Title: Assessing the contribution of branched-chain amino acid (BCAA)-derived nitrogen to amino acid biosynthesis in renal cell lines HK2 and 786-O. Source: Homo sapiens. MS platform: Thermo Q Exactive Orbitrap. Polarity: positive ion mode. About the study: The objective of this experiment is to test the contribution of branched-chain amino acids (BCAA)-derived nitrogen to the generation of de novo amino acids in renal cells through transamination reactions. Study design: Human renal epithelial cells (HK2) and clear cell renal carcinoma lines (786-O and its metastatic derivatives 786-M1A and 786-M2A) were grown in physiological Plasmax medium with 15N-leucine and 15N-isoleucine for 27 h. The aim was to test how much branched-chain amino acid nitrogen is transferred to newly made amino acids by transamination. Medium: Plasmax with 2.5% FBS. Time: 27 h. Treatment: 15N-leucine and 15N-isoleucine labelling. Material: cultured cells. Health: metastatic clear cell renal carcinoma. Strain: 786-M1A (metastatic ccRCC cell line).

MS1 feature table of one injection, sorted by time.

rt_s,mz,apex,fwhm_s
354,175.057,2.6e5,11
354,306.180,2.1e5,36
354,193.133,1.5e5,29
354,260.127,1.2e5,10
354,318.153,1.1e5,9
354,527.433,1.1e5,9
354,129.138,1.0e5,6
354,355.287,9.3e4,17
354,419.334,8.8e4,6
356,193.094,2.2e5,95
356,408.367,1.9e5,114
356,126.176,1.5e5,5
356,128.070,1.2e5,99
356,188.127,1.0e5,82
357,100.112,1.1e6,139
357,98.984,5.4e5,23
357,212.105,3.1e5,35
357,262.143,2.2e5,91
357,125.107,1.8e5,96
357,399.211,9.9e4,8
357,109.064,9.8e4,22
357,168.068,9.4e4,9
358,212.086,2.6e5,24
358,298.096,2.3e5,22
358,212.126,1.5e5,31
358,292.034,1.4e5,15
358,212.108,1.0e5,10
359,247.165,1.6e5,9
359,165.113,1.5e5,95
361,131.162,2.2e5,21
361,212.061,1.4e5,17
361,439.380,1.2e5,6
361,270.147,1.2e5,9
362,199.179,1.4e5,23
363,428.238,1.2e5,15
364,446.064,2.3e5,26
364,498.279,1.4e5,10
366,355.204,1.9e5,14
367,192.074,2.1e5,10
367,139.050,1.5e5,51
